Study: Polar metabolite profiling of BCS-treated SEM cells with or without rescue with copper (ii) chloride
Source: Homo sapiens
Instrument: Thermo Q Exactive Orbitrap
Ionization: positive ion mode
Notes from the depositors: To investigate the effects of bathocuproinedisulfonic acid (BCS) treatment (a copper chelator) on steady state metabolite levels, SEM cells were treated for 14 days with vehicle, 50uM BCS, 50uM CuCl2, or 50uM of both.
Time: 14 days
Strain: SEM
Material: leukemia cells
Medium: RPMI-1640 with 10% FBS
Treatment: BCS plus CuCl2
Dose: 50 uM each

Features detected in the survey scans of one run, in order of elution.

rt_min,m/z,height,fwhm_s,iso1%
3.44,199.108,1.7e5,19,-
3.44,250.988,1.3e5,49,-
3.44,199.060,1.0e5,34,-
3.44,926.819,9.1e4,21,-
3.44,191.143,7.9e4,46,-
3.44,176.092,7.7e4,15,-
3.44,413.020,7.6e4,43,-
3.44,537.192,7.4e4,61,-
3.44,942.813,6.3e4,15,-
3.44,166.050,5.7e4,16,-
3.46,207.074,3.8e5,12,-
3.46,662.018,3.0e5,26,-
3.46,153.066,2.3e5,16,-
3.46,469.906,1.8e5,22,-
3.46,139.087,1.5e5,23,-
3.46,533.017,1.3e5,28,-
3.46,185.082,1.2e5,16,-
3.46,146.081,1.1e5,73,-
3.46,121.076,9.9e4,16,-
3.46,329.152,9.4e4,52,-
3.46,908.888,7.8e4,7,-
3.49,905.889,5.1e5,26,-
3.49,111.055,2.6e5,15,-
3.49,483.907,2.1e5,35,-
3.49,900.854,1.8e5,16,-
3.49,315.070,1.3e5,23,-
3.49,175.090,1.1e5,69,-
3.49,434.333,7.8e4,69,-
3.49,254.121,6.2e4,22,-
3.49,153.127,5.3e4,12,-
3.51,894.846,5.6e5,21,37
3.51,881.870,4.4e5,22,38
3.51,239.175,3.0e5,18,-
3.51,442.911,1.4e5,51,-
3.51,601.052,1.0e5,21,-
3.53,97.652,1.8e5,7,-
3.53,245.065,1.7e5,41,-
3.53,238.089,1.7e5,108,-
3.53,97.101,1.5e5,13,-
3.53,282.115,1.2e5,101,-
3.53,101.071,9.6e4,50,-
3.53,548.010,9.5e4,23,-
3.53,393.064,8.9e4,15,-
3.53,186.149,8.2e4,76,-
3.53,348.147,8.0e4,12,-
3.53,528.910,7.9e4,18,-
3.53,601.145,7.7e4,10,-
3.53,664.016,6.9e4,16,-
3.56,461.358,3.3e5,85,-
3.56,186.076,2.7e5,35,-
3.56,186.089,2.0e5,16,-
3.56,120.068,1.3e5,15,-
3.56,269.065,1.3e5,37,-
3.56,457.303,1.0e5,88,-
3.56,214.071,9.9e4,25,-
3.56,195.138,8.9e4,64,-
3.56,228.123,8.8e4,50,-
3.56,73.065,8.1e4,37,-
3.56,259.081,5.6e4,10,-
3.58,532.014,5.0e5,25,-
3.58,134.060,2.3e5,13,-
3.58,146.117,2.3e5,20,-
3.58,907.887,2.2e5,23,-
3.58,172.116,2.1e5,117,-
3.58,448.231,1.8e5,38,-
3.58,484.254,1.4e5,45,-
3.58,350.156,1.3e5,100,-
3.58,452.321,1.2e5,50,-
3.58,139.050,1.2e5,35,-
3.58,232.081,1.1e5,16,-
3.58,245.194,1.1e5,91,-
3.58,525.952,1.0e5,20,-
3.58,127.050,8.0e4,15,-
3.61,131.034,4.9e5,12,-
3.61,270.315,3.4e5,32,26
3.61,906.892,1.9e5,25,-
3.61,255.050,1.8e5,34,-
3.61,422.976,1.4e5,47,-
3.61,286.098,1.3e5,106,-
3.61,481.940,1.1e5,38,-
3.61,204.123,1.0e5,46,-
3.61,470.899,9.7e4,15,-
3.61,209.013,9.6e4,94,-
3.61,454.924,9.6e4,15,-
3.61,200.055,7.4e4,9,-
3.61,151.021,7.0e4,29,-
3.63,150.055,5.2e5,15,-
3.63,169.049,5.1e5,22,-
3.63,219.057,2.4e5,53,-
3.63,484.900,2.2e5,35,-
3.63,97.102,1.6e5,13,-
3.63,229.154,1.2e5,73,-
3.63,194.085,1.1e5,51,-
3.63,235.007,1.1e5,12,-
3.63,240.142,1.0e5,32,-
3.63,256.038,1.0e5,15,-
3.63,125.107,9.9e4,18,-
3.63,161.107,8.7e4,32,-
3.63,413.022,8.6e4,31,-
3.63,378.169,7.6e4,26,-
